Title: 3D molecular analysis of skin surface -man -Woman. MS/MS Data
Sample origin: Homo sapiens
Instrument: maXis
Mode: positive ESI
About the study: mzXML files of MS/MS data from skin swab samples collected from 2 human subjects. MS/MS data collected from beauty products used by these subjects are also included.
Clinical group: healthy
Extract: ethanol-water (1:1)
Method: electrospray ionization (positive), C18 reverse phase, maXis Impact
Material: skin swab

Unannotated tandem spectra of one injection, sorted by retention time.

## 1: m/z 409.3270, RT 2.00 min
|mz|Rel. Int.|
|---|---|
|102.0922|131|
|142.1209|119|
|158.9926|103|
|160.1331|257|
|161.1353|146|
|168.1212|119|
|185.0983|121|
|218.1851|124|
|250.9838|111|
|276.2120|192|
|300.1350|101|
|307.1817|149|
|320.0988|121|
|329.1951|96|
|341.1745|101|
|359.2130|96|
|364.1559|98|
|371.6835|114|
|384.8702|119|
|391.2211|98|
|407.3215|103|
|409.3267|999|

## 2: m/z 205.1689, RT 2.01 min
|mz|Rel. Int.|
|---|---|
|91.9818|435|
|114.0902|453|
|120.9676|287|
|121.1143|555|
|123.0780|407|
|127.1156|416|
|129.1114|999|
|138.1197|647|
|141.1403|481|
|142.1232|592|
|156.0926|444|
|158.1381|518|
|163.0737|231|
|167.1409|426|
|182.1803|324|
|184.1356|176|
|187.0909|287|
|187.1536|490|
|187.9685|278|
|188.0639|361|
|199.1781|518|

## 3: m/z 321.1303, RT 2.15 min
|mz|Rel. Int.|
|---|---|
|126.9721|710|
|132.0793|381|
|140.9040|473|
|142.0639|552|
|142.9643|447|
|157.0114|591|
|182.0487|670|
|195.9142|631|
|199.0100|473|
|202.1158|460|
|218.1293|434|
|227.1471|237|
|229.0195|605|
|231.0176|500|
|250.0924|526|
|287.1091|421|
|291.8121|552|
|293.7087|460|
|294.2752|999|
|302.2211|368|
|319.1341|407|
|319.1945|328|

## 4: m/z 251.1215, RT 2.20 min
|mz|Rel. Int.|
|---|---|
|132.9681|353|
|133.9936|277|
|142.1208|386|
|167.0700|378|
|183.0327|462|
|191.7912|168|
|191.8573|193|
|201.1436|311|
|232.0650|369|
|232.0710|336|
|232.0847|327|
|232.0935|470|
|233.0607|168|
|249.0767|403|
|249.1144|260|
|251.1206|999|

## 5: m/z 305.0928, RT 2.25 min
|mz|Rel. Int.|
|---|---|
|76.8900|343|
|84.9176|529|
|100.1131|490|
|117.0769|568|
|137.0560|999|
|142.1231|313|
|158.0404|323|
|170.0101|500|
|176.8157|431|
|184.1139|460|
|188.0830|460|
|212.0873|490|
|225.0970|490|
|259.0613|666|
|263.1396|421|
|268.0642|460|
|269.1331|333|
|284.8675|460|
|286.0712|500|
|290.0874|421|
|299.1565|401|
|305.0960|500|

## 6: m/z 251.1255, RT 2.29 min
|mz|Rel. Int.|
|---|---|
|84.9048|162|
|96.9603|154|
|100.9891|166|
|118.0674|150|
|123.0757|191|
|136.0772|191|
|141.1355|208|
|175.0050|142|
|193.0720|162|
|199.0575|162|
|225.0671|216|
|231.0991|175|
|233.0728|171|
|233.1883|121|
|249.2902|166|
|251.1228|999|

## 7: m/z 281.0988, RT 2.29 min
|mz|Rel. Int.|
|---|---|
|127.0370|428|
|133.0870|500|
|137.1029|459|
|142.9761|479|
|169.0539|530|
|176.0121|469|
|177.1105|449|
|185.0764|510|
|187.0677|662|
|197.1276|459|
|204.0782|449|
|207.0657|438|
|213.9375|469|
|220.0671|489|
|221.1078|520|
|222.1299|459|
|223.0594|560|
|235.1007|469|
|243.1231|581|
|247.1300|459|
|279.0989|999|
|279.1493|469|

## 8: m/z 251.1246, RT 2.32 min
|mz|Rel. Int.|
|---|---|
|135.9427|301|
|136.1121|266|
|146.9706|230|
|177.0620|242|
|192.0587|284|
|193.1385|319|
|198.2078|290|
|210.2337|242|
|210.9644|236|
|229.0044|124|
|251.1249|999|

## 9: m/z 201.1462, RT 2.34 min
|mz|Rel. Int.|
|---|---|
|112.0881|241|
|136.0470|236|
|138.0460|60|
|140.0474|251|
|155.1014|100|
|160.9635|246|
|166.0760|216|
|171.1069|146|
|177.1546|166|
|181.0752|186|
|182.0916|156|
|182.8712|50|
|182.9304|156|
|182.9762|161|
|188.0203|286|
|199.1334|196|
|199.1808|216|
|201.1438|999|

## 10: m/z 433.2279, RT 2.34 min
|mz|Rel. Int.|
|---|---|
|111.1357|558|
|131.0543|442|
|137.0517|547|
|156.0751|536|
|157.8804|452|
|202.1384|547|
|231.1792|579|
|245.1101|473|
|257.1369|431|
|259.1038|610|
|265.1094|505|
|284.1895|631|
|285.1314|967|
|302.0031|473|
|302.1395|999|
|360.7231|473|
|386.1165|473|
|395.1552|473|
|401.1395|505|
|426.7340|579|
|431.1268|599|
|431.2514|505|

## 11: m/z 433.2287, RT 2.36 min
|mz|Rel. Int.|
|---|---|
|116.0713|431|
|185.0494|486|
|188.0748|578|
|231.1082|467|
|257.1214|431|
|279.0928|467|
|283.9378|440|
|284.1177|999|
|301.0940|422|
|302.1352|687|
|322.0307|412|
|332.9789|412|
|341.0676|422|
|357.1788|568|
|373.1387|458|
|382.1146|522|
|399.1966|449|
|411.0368|412|
|417.2657|403|
|426.2283|605|
|431.2322|467|
|431.4664|532|

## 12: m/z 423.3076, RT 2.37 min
|mz|Rel. Int.|
|---|---|
|120.0783|302|
|121.0989|284|
|131.0702|278|
|132.0974|228|
|139.0344|247|
|195.0987|241|
|201.1238|302|
|218.1790|327|
|232.1554|247|
|235.1464|234|
|237.0086|247|
|245.1006|284|
|264.1510|308|
|272.0791|228|
|291.0962|302|
|292.0872|432|
|357.1938|228|
|401.1672|247|
|405.3434|228|
|405.4797|302|
|409.2111|247|
|423.3109|999|

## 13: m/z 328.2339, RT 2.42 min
|mz|Rel. Int.|
|---|---|
|136.0726|754|
|146.9730|684|
|153.0567|736|
|164.9903|771|
|197.0970|894|
|205.0917|649|
|212.0816|999|
|234.0583|719|
|249.1647|736|
|266.0435|841|
|267.1580|929|
|268.2669|912|
|269.0937|754|
|285.2734|824|
|289.1494|719|
|297.0057|684|
|298.1626|754|
|303.0103|701|
|309.1241|824|
|313.0870|666|
|320.6788|982|
|326.1186|964|

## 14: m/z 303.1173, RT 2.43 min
|mz|Rel. Int.|
|---|---|
|115.0574|171|
|124.1290|196|
|127.0573|171|
|151.0127|163|
|160.1365|184|
|161.0545|201|
|162.7994|163|
|165.1871|201|
|170.0569|176|
|182.0622|209|
|195.0990|163|
|227.1291|176|
|244.0769|163|
|246.0646|188|
|251.1195|176|
|259.1072|230|
|267.1322|171|
|270.0381|192|
|286.1288|159|
|287.0890|155|
|301.2222|163|
|303.1209|999|

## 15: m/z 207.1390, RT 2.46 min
|mz|Rel. Int.|
|---|---|
|107.0494|714|
|113.0574|698|
|141.0912|999|
|147.1203|254|
|148.1068|491|
|149.0505|936|
|163.0204|460|
|163.0382|555|
|166.0864|714|
|170.0856|682|
|173.1305|729|
|186.9822|983|
|189.1243|809|
|205.1062|571|

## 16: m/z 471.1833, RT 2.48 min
|mz|Rel. Int.|
|---|---|
|132.1044|344|
|146.0985|358|
|157.1287|365|
|163.0305|379|
|197.1055|303|
|219.0620|344|
|227.0901|338|
|242.1561|310|
|283.1676|351|
|296.1935|372|
|297.0710|303|
|307.1539|310|
|362.0967|338|
|373.1584|296|
|378.9433|310|
|408.9700|331|
|417.0710|400|
|451.8842|407|
|457.1707|317|
|466.2835|379|
|469.1917|393|
|471.1803|999|

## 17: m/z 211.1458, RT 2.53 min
|mz|Rel. Int.|
|---|---|
|98.0529|214|
|112.0291|227|
|124.1134|183|
|156.9166|192|
|160.1314|223|
|164.0714|219|
|168.9712|281|
|170.9768|174|
|179.0909|227|
|179.9602|196|
|180.1231|174|
|181.1341|210|
|191.1413|174|
|195.0571|147|
|195.1235|268|
|195.1461|134|
|197.0858|85|
|207.9545|174|
|209.0723|183|
|209.0836|178|
|209.1472|45|
|211.1429|999|

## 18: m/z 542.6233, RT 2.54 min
|mz|Rel. Int.|
|---|---|
|181.0479|641|
|197.1249|478|
|264.0476|619|
|267.1515|739|
|283.1510|750|
|295.0779|532|
|297.2492|478|
|345.6737|554|
|347.1443|761|
|351.1007|521|
|363.1463|510|
|432.1366|500|
|479.1425|478|
|480.1362|554|
|489.2890|576|
|489.9980|597|
|536.4552|652|
|538.9148|630|
|540.0103|673|
|540.2832|478|
|540.9171|565|
|542.6282|999|

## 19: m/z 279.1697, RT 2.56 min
|mz|Rel. Int.|
|---|---|
|108.0378|978|
|109.0954|917|
|112.9896|754|
|155.1094|917|
|166.0836|632|
|172.8921|815|
|179.0642|734|
|182.9088|611|
|195.1015|673|
|203.0249|795|
|207.0428|795|
|207.1517|836|
|233.0637|938|
|236.0934|897|
|238.1405|917|
|242.7229|795|
|243.2162|550|
|243.7814|530|
|245.1629|999|
|262.1430|917|
|269.7534|652|
|277.1115|673|

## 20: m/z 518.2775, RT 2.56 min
|mz|Rel. Int.|
|---|---|
|78.9099|375|
|105.0694|355|
|132.1078|322|
|141.0977|309|
|144.0644|315|
|212.1424|368|
|253.0953|348|
|283.1704|335|
|305.1302|309|
|418.2094|309|
|427.7335|394|
|453.2046|368|
|455.3127|322|
|455.8054|315|
|474.5618|342|
|500.2491|394|
|505.4571|315|
|507.4545|453|
|512.2762|348|
|515.0953|368|
|515.9970|375|
|518.2772|999|

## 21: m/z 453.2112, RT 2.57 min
|mz|Rel. Int.|
|---|---|
|120.0805|42|
|123.0758|63|
|129.0978|62|
|143.1166|44|
|166.0811|58|
|175.0604|69|
|195.1044|53|
|243.0394|44|
|246.0269|49|
|283.1437|60|
|299.1910|58|
|322.3845|74|
|331.0500|75|
|337.2050|52|
|358.8999|52|
|403.1989|58|
|406.1133|56|
|408.1371|52|
|438.6978|59|
|439.7572|52|
|451.2185|52|
|453.2100|999|

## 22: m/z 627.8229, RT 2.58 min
|mz|Rel. Int.|
|---|---|
|129.1046|758|
|133.0599|775|
|264.2449|964|
|287.1225|809|
|345.9254|723|
|374.0967|930|
|380.2109|758|
|385.2528|964|
|390.7173|741|
|395.1592|792|
|398.2033|792|
|427.2399|741|
|502.2677|775|
|547.0906|982|
|559.7780|861|
|570.1467|741|
|616.3467|947|
|620.3552|792|
|623.6359|999|
|626.2628|947|
|626.3026|999|
|627.8176|964|

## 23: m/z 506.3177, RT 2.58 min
|mz|Rel. Int.|
|---|---|
|137.0610|554|
|146.0856|435|
|147.0791|554|
|169.1135|445|
|275.1241|623|
|295.1716|415|
|313.3054|495|
|339.1300|396|
|356.0928|445|
|383.0490|514|
|388.6626|485|
|388.7293|425|
|415.2804|425|
|416.1041|445|
|416.1649|396|
|437.2110|485|
|451.0255|623|
|463.1000|415|
|485.7605|415|
|489.2958|999|
|503.2271|435|
|506.3163|732|

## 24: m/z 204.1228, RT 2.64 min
|mz|Rel. Int.|
|---|---|
|132.1014|279|
|158.1176|999|
|159.1219|206|
|185.1199|128|
|186.1170|164|
|202.1129|42|
|204.1203|689|

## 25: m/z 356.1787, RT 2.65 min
|mz|Rel. Int.|
|---|---|
|127.9044|182|
|133.0829|221|
|148.0704|192|
|171.1173|177|
|183.0677|202|
|188.0749|172|
|195.0043|187|
|232.0744|285|
|236.0752|207|
|243.1356|187|
|261.2192|192|
|267.1255|212|
|269.0774|231|
|283.1504|177|
|302.0896|295|
|312.0245|217|
|313.1082|300|
|338.1961|246|
|341.2259|246|
|354.2101|172|
|354.2914|162|
|356.1788|999|

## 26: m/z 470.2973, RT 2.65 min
|mz|Rel. Int.|
|---|---|
|131.1173|169|
|141.1048|145|
|160.1012|143|
|165.0670|143|
|184.1167|124|
|214.1496|119|
|215.1648|153|
|229.1552|999|
|242.1493|328|
|263.0623|143|
|271.1183|135|
|281.1481|116|
|326.1833|119|
|333.6513|143|
|337.6620|124|
|340.1753|116|
|366.9906|119|
|386.6721|166|
|410.1714|116|
|455.2450|190|
|464.2442|148|
|468.2880|153|

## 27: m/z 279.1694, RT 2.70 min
|mz|Rel. Int.|
|---|---|
|109.1058|682|
|113.0679|716|
|120.0815|699|
|131.0702|799|
|132.0998|716|
|143.9988|749|
|149.0527|899|
|157.0014|649|
|177.0063|666|
|191.0175|949|
|191.1110|816|
|208.8077|849|
|220.0527|999|
|221.0368|450|
|222.0380|533|
|233.0577|999|
|235.0733|716|
|251.1350|633|
|253.0372|699|
|255.0291|616|
|259.0974|682|
|263.1134|749|

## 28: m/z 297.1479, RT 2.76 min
|mz|Rel. Int.|
|---|---|
|99.0487|568|
|107.0472|422|
|128.0349|474|
|137.0657|413|
|162.1423|413|
|181.0618|448|
|199.0757|482|
|211.0386|448|
|211.0747|491|
|212.0729|827|
|215.0597|413|
|216.1213|456|
|225.0928|784|
|232.0865|525|
|239.1398|405|
|249.0844|836|
|250.0702|500|
|251.1261|474|
|257.2396|439|
|267.0865|568|
|295.1086|999|
|295.1463|766|

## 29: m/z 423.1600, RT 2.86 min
|mz|Rel. Int.|
|---|---|
|120.0804|353|
|123.0426|438|
|133.0990|353|
|149.0625|338|
|165.0568|377|
|167.0751|738|
|182.9870|500|
|197.1182|346|
|201.0957|361|
|207.0601|484|
|215.1298|384|
|230.0234|353|
|264.0121|430|
|291.1630|461|
|325.2890|353|
|355.1508|461|
|360.1149|323|
|373.1505|338|
|377.1322|423|
|403.2429|353|
|404.1585|369|
|405.1965|999|

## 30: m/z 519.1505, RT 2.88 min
|mz|Rel. Int.|
|---|---|
|123.9782|161|
|133.0821|164|
|135.0970|157|
|143.1142|161|
|235.1161|164|
|255.1595|175|
|282.1166|171|
|287.2406|202|
|311.0936|195|
|343.1549|161|
|355.0946|178|
|394.2262|178|
|413.0893|164|
|424.1768|164|
|428.1660|212|
|436.2628|168|
|446.1614|185|
|494.2982|164|
|503.3064|222|
|508.2038|181|
|517.0894|164|
|519.1472|999|

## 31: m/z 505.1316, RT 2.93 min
|mz|Rel. Int.|
|---|---|
|121.0662|107|
|133.0302|112|
|159.0931|107|
|175.1501|105|
|177.1681|174|
|178.1203|112|
|191.1453|271|
|209.1504|168|
|212.2180|116|
|223.0923|135|
|278.3290|95|
|283.1440|114|
|327.2556|97|
|362.1044|97|
|414.1905|97|
|425.0629|99|
|444.1808|116|
|460.6668|99|
|476.4545|105|
|493.5820|131|
|503.3168|97|
|505.1283|999|

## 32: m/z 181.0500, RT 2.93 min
|mz|Rel. Int.|
|---|---|
|90.0378|233|
|105.0308|248|
|108.0193|430|
|110.0329|357|
|117.0900|248|
|122.9655|270|
|123.0096|248|
|139.0745|314|
|141.9644|306|
|161.0672|306|
|166.0992|292|
|181.0477|999|

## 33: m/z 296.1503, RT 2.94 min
|mz|Rel. Int.|
|---|---|
|89.9415|282|
|100.0794|252|
|121.9920|272|
|131.0544|252|
|141.9501|218|
|160.1313|673|
|161.1363|569|
|165.1567|218|
|175.0754|242|
|181.0834|242|
|192.1167|223|
|233.1248|213|
|235.1132|232|
|236.0815|213|
|254.0610|262|
|274.1317|228|
|277.1316|228|
|280.1314|272|
|285.1586|302|
|287.0924|356|
|293.2367|237|
|294.2462|999|

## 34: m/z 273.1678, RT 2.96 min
|mz|Rel. Int.|
|---|---|
|93.9814|174|
|95.0882|212|
|133.0806|246|
|155.0996|241|
|157.0663|222|
|160.1188|212|
|164.1963|251|
|182.0973|203|
|183.1054|236|
|188.0831|188|
|194.1216|203|
|204.8211|246|
|215.0685|208|
|217.1252|140|
|223.0475|270|
|235.1649|222|
|236.1272|217|
|245.1195|193|
|253.2082|236|
|263.1075|236|
|271.1806|179|
|273.1658|999|

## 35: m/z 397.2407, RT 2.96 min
|mz|Rel. Int.|
|---|---|
|103.0556|443|
|153.0911|412|
|187.9767|515|
|189.1271|422|
|207.0945|505|
|219.1297|463|
|223.9967|535|
|225.0851|422|
|276.1484|432|
|300.9319|402|
|313.1646|505|
|319.1805|453|
|330.8075|463|
|331.2130|443|
|338.6975|607|
|339.2180|577|
|340.2010|463|
|341.2149|556|
|349.1234|443|
|355.6912|463|
|360.2031|999|
|360.2338|577|

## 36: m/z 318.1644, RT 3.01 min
|mz|Rel. Int.|
|---|---|
|96.9064|127|
|115.0381|125|
|138.0670|105|
|141.0363|112|
|163.0736|114|
|165.0901|127|
|166.0811|116|
|182.0567|103|
|210.1210|152|
|215.1211|101|
|232.1320|201|
|268.1706|96|
|275.1110|118|
|283.0835|130|
|288.7908|130|
|303.1074|96|
|307.1716|505|
|307.1961|161|
|307.6803|118|
|316.1615|246|
|316.6608|143|
|318.1623|999|

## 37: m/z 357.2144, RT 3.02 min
|mz|Rel. Int.|
|---|---|
|115.0360|163|
|123.1180|202|
|143.1000|79|
|159.0637|139|
|161.0646|78|
|202.1073|97|
|216.1218|212|
|227.1751|226|
|232.1200|91|
|239.0814|79|
|245.1564|92|
|250.1542|372|
|256.1142|84|
|263.1463|86|
|318.1820|86|
|329.1879|100|
|338.7161|92|
|341.2995|87|
|346.7111|87|
|349.1807|120|
|355.1978|129|
|357.2122|999|

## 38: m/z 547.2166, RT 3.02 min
|mz|Rel. Int.|
|---|---|
|120.0806|70|
|125.0531|99|
|133.0852|69|
|181.0458|69|
|217.1135|75|
|218.1410|74|
|242.0880|85|
|245.2410|82|
|266.1215|67|
|267.1442|77|
|267.1622|75|
|283.1170|70|
|285.1465|86|
|307.1579|69|
|331.1189|69|
|474.0031|75|
|492.7642|77|
|522.9074|74|
|526.5238|83|
|539.8024|85|
|542.3160|80|
|547.2131|999|

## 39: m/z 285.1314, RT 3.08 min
|mz|Rel. Int.|
|---|---|
|96.1000|150|
|101.9675|161|
|114.0923|161|
|121.1033|147|
|123.1177|161|
|132.1021|164|
|173.9798|108|
|177.0620|143|
|177.9847|171|
|180.1071|136|
|201.0815|150|
|225.1239|189|
|226.1014|126|
|231.1264|150|
|238.1406|112|
|243.2349|122|
|244.9418|178|
|251.1319|119|
|256.0631|108|
|268.2553|224|
|283.1684|150|
|285.1304|999|

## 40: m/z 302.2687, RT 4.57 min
|mz|Rel. Int.|
|---|---|
|93.0748|56|
|94.0682|66|
|106.0631|54|
|135.1177|56|
|180.0909|66|
|183.1618|57|
|183.1809|69|
|205.1543|66|
|206.0846|73|
|216.9373|56|
|219.2032|57|
|234.2226|87|
|236.2390|263|
|237.2331|54|
|246.2204|62|
|248.1791|70|
|248.2387|110|
|249.2185|100|
|266.2454|999|
|267.2472|402|
|284.2587|122|
|302.2643|83|

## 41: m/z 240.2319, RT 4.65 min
|mz|Rel. Int.|
|---|---|
|76.9579|102|
|101.0790|89|
|105.0305|72|
|112.0226|87|
|114.8991|80|
|119.9102|112|
|139.1070|96|
|159.9749|24|
|183.1751|76|
|192.1272|105|
|193.1215|112|
|194.1018|94|
|194.2127|71|
|195.0428|74|
|196.1227|89|
|208.9857|78|
|221.1104|71|
|221.1519|94|
|225.2758|18|
|240.2302|999|

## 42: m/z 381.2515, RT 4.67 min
|mz|Rel. Int.|
|---|---|
|131.0016|110|
|161.0591|148|
|168.9397|110|
|171.1117|135|
|175.0731|123|
|207.0854|148|
|220.0669|118|
|259.9881|154|
|291.1657|121|
|293.2136|107|
|293.2374|154|
|323.2383|99|
|324.2445|121|
|329.1184|123|
|337.2444|104|
|338.7481|123|
|346.1541|132|
|363.7448|96|
|365.2304|165|
|377.7538|93|
|379.1989|104|
|381.2509|999|

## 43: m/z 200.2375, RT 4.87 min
|mz|Rel. Int.|
|---|---|
|133.8391|333|
|137.0981|408|
|142.0471|241|
|155.0994|158|
|184.0949|275|
|200.2345|999|

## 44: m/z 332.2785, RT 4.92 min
|mz|Rel. Int.|
|---|---|
|93.0731|487|
|132.0999|562|
|157.0913|450|
|158.9300|462|
|159.0906|612|
|164.0231|587|
|173.0468|549|
|195.1491|475|
|198.8810|425|
|214.1999|462|
|227.2000|999|
|229.9573|624|
|240.9963|437|
|262.2884|400|
|271.9285|524|
|274.0164|549|
|277.2146|487|
|308.7431|425|
|329.3181|375|
|330.0842|599|
|330.1927|325|
|330.3591|500|

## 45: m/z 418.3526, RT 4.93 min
|mz|Rel. Int.|
|---|---|
|99.0468|146|
|121.1034|126|
|122.0998|126|
|188.1706|157|
|226.8264|177|
|227.1352|140|
|240.9746|146|
|267.1257|126|
|277.9374|126|
|282.2773|123|
|284.9821|140|
|297.2701|137|
|326.1548|163|
|343.2216|146|
|343.2474|168|
|345.1415|120|
|367.2426|126|
|373.1008|177|
|373.2623|151|
|379.1255|148|
|416.3355|194|
|418.3503|999|

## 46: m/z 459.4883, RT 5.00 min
|mz|Rel. Int.|
|---|---|
|101.9193|204|
|137.0191|204|
|145.0827|279|
|145.1235|247|
|166.0940|360|
|174.9051|210|
|185.9521|215|
|218.1528|306|
|221.1346|210|
|228.2663|408|
|230.2475|999|
|231.2522|252|
|232.1321|247|
|232.2473|365|
|233.0942|263|
|287.1597|188|
|311.0164|204|
|326.2733|193|
|333.2734|220|
|416.1651|226|
|457.7495|381|
|459.4867|537|

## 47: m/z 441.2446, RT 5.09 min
|mz|Rel. Int.|
|---|---|
|131.0680|190|
|181.1234|199|
|211.1552|250|
|218.0499|148|
|254.0164|185|
|254.1084|194|
|283.1639|157|
|291.1766|208|
|297.1910|162|
|336.2921|176|
|338.3096|190|
|349.0082|157|
|350.9591|153|
|381.2268|148|
|381.9243|153|
|382.1421|190|
|395.2661|153|
|413.3321|208|
|425.2555|194|
|439.1815|342|
|439.2170|194|
|441.2464|999|

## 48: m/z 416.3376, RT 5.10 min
|mz|Rel. Int.|
|---|---|
|105.9690|694|
|123.1133|527|
|137.0750|472|
|177.1097|458|
|198.0901|805|
|199.1659|444|
|251.0973|625|
|277.1415|319|
|297.2426|750|
|302.7956|500|
|315.1646|500|
|325.1742|444|
|333.1463|403|
|345.1708|514|
|365.9849|639|
|374.3201|583|
|387.2672|472|
|396.1925|403|
|400.0960|569|
|401.2632|500|
|414.1984|541|
|414.3513|999|

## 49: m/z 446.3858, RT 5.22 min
|mz|Rel. Int.|
|---|---|
|143.0882|356|
|155.1071|418|
|193.1248|387|
|193.8834|287|
|221.1555|279|
|229.0347|372|
|235.0705|271|
|283.1741|310|
|309.2713|302|
|310.1749|349|
|327.2854|558|
|328.2968|318|
|351.9555|294|
|359.0284|294|
|368.2195|403|
|384.3123|325|
|386.9621|318|
|399.2369|271|
|425.2393|356|
|425.2886|318|
|444.3655|976|
|446.3838|999|

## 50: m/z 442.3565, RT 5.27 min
|mz|Rel. Int.|
|---|---|
|107.0863|737|
|129.9629|671|
|136.1189|638|
|152.9876|589|
|153.1357|704|
|183.1161|589|
|203.0731|688|
|223.0801|884|
|261.2287|606|
|269.1523|638|
|288.2058|671|
|296.1658|753|
|323.2614|589|
|325.2713|753|
|344.7603|720|
|360.2054|999|
|370.2496|769|
|383.2085|622|
|395.2777|688|
|409.2352|671|
|421.8802|819|
|439.2480|606|

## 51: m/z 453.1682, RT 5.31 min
|mz|Rel. Int.|
|---|---|
|127.0706|43|
|155.1019|57|
|187.1546|50|
|219.7752|50|
|239.1273|41|
|251.0277|42|
|252.2621|52|
|256.9299|49|
|264.0960|45|
|318.2953|49|
|337.2815|44|
|356.1977|55|
|359.2088|58|
|384.6747|51|
|394.3089|44|
|401.2389|45|
|424.2379|43|
|433.3617|45|
|439.2525|44|
|450.7463|55|
|451.2510|75|
|453.1663|999|

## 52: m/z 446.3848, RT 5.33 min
|mz|Rel. Int.|
|---|---|
|101.0912|106|
|109.1017|105|
|125.0976|80|
|142.0259|76|
|188.9411|76|
|229.9511|80|
|252.7272|76|
|255.2281|85|
|283.0735|81|
|290.8643|89|
|296.1353|85|
|304.2588|78|
|307.1643|85|
|319.0771|81|
|324.8369|101|
|325.2744|80|
|349.0045|81|
|353.2296|117|
|390.9613|99|
|444.2215|74|
|444.3652|246|
|446.3840|999|

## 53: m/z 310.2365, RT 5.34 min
|mz|Rel. Int.|
|---|---|
|118.0783|456|
|137.0913|386|
|142.9334|289|
|166.0273|368|
|194.1105|473|
|207.1318|210|
|212.1106|491|
|221.0754|394|
|225.1598|473|
|231.2142|350|
|238.1745|394|
|247.1990|307|
|250.1805|350|
|251.1288|333|
|267.1581|333|
|268.2579|999|
|273.1801|421|
|275.1506|342|
|277.1779|438|
|291.2004|473|
|292.1827|359|
|301.1495|280|

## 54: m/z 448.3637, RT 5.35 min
|mz|Rel. Int.|
|---|---|
|99.0606|163|
|130.9951|180|
|213.1118|166|
|255.2279|269|
|271.2069|184|
|291.1608|153|
|291.1971|146|
|305.1517|170|
|316.6893|197|
|329.2205|170|
|350.7244|146|
|353.1287|156|
|357.9883|160|
|358.9189|143|
|385.1867|166|
|388.2393|200|
|400.0643|153|
|404.1348|143|
|427.2278|150|
|429.4891|150|
|446.3886|999|
|448.3593|622|

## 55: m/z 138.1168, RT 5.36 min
|mz|Rel. Int.|
|---|---|
|107.0720|401|
|120.0523|303|
|121.0912|424|
|136.1113|999|

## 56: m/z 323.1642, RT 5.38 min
|mz|Rel. Int.|
|---|---|
|103.0534|302|
|116.0606|263|
|142.0757|309|
|149.1402|447|
|151.0707|348|
|153.0689|296|
|159.0829|322|
|161.0581|302|
|176.0778|309|
|199.1586|263|
|215.1064|322|
|222.0854|329|
|233.1397|394|
|237.1772|283|
|243.0983|486|
|263.1068|296|
|280.1677|388|
|283.2675|361|
|285.2774|289|
|321.1671|302|
|321.2019|782|
|323.1620|999|

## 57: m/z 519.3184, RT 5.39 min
|mz|Rel. Int.|
|---|---|
|99.8544|460|
|154.9360|424|
|175.1024|424|
|177.1175|495|
|217.0986|442|
|221.1374|362|
|240.1162|398|
|245.1100|416|
|254.1876|398|
|281.1813|451|
|303.9914|442|
|307.1396|469|
|333.1860|362|
|361.2448|398|
|367.2955|460|
|377.1862|380|
|384.3080|477|
|401.9050|389|
|456.2431|416|
|509.8873|601|
|517.2718|999|
|517.3191|628|

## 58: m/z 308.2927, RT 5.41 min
|mz|Rel. Int.|
|---|---|
|95.0843|219|
|96.1195|183|
|119.0447|166|
|123.0426|146|
|177.0884|187|
|179.1149|187|
|180.1044|187|
|241.9980|183|
|247.1363|207|
|255.1786|154|
|258.1948|219|
|267.2169|183|
|276.1186|244|
|277.9471|179|
|289.0918|154|
|289.3050|175|
|291.1867|199|
|291.2886|146|
|293.1563|211|
|306.1953|162|
|306.2789|268|
|308.2935|999|

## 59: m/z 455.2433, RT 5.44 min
|mz|Rel. Int.|
|---|---|
|102.9667|728|
|160.0834|644|
|185.1171|830|
|226.1581|626|
|235.8152|999|
|256.1012|796|
|280.0045|728|
|284.0887|745|
|325.1237|999|
|356.4344|593|
|378.1220|660|
|386.1868|830|
|410.2020|728|
|414.3515|711|
|417.2291|762|
|418.2663|728|
|447.2337|677|
|448.3033|677|
|451.3846|728|
|453.2519|660|
|453.3188|694|
|453.3251|677|

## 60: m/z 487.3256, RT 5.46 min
|mz|Rel. Int.|
|---|---|
|106.0529|400|
|150.0407|282|
|165.0593|264|
|191.1852|259|
|246.0830|282|
|268.0955|288|
|280.2776|235|
|291.1934|247|
|295.2179|217|
|305.2383|259|
|315.0019|217|
|324.1663|317|
|374.1928|294|
|386.4645|264|
|412.3936|229|
|430.6731|294|
|469.9644|259|
|473.3356|223|
|475.5117|253|
|484.3138|253|
|485.2472|229|
|487.3238|999|

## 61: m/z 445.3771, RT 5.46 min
|mz|Rel. Int.|
|---|---|
|107.0904|153|
|133.0897|162|
|173.9876|150|
|179.1388|159|
|235.2410|146|
|303.1037|178|
|309.2848|181|
|325.2706|999|
|326.2783|481|
|327.2715|207|
|327.2922|165|
|347.0847|165|
|375.2329|159|
|384.2026|178|
|391.0751|143|
|402.1085|146|
|427.3178|172|
|428.7465|188|
|439.2271|143|
|442.3440|156|
|443.1899|232|
|443.2473|165|

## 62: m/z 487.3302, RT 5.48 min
|mz|Rel. Int.|
|---|---|
|91.0508|695|
|161.8559|666|
|165.0669|666|
|177.1174|869|
|228.9771|811|
|233.1821|695|
|260.1040|782|
|263.1298|796|
|341.1741|681|
|344.1064|738|
|368.4137|681|
|390.2136|681|
|396.0376|753|
|399.1527|652|
|400.1155|652|
|415.1720|999|
|425.1893|695|
|426.0310|652|
|449.2223|695|
|484.8000|883|
|485.2076|811|
|485.3303|709|

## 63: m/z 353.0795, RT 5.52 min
|mz|Rel. Int.|
|---|---|
|82.8942|213|
|113.0530|218|
|142.1255|259|
|158.0029|289|
|160.9937|243|
|161.0544|193|
|183.9789|198|
|218.1703|198|
|219.1729|243|
|237.1128|254|
|254.1146|228|
|256.0121|188|
|279.1227|193|
|280.9911|223|
|305.7427|198|
|308.1485|289|
|311.1298|456|
|331.2961|177|
|333.7202|193|
|351.2242|563|
|351.2801|548|
|353.0790|999|
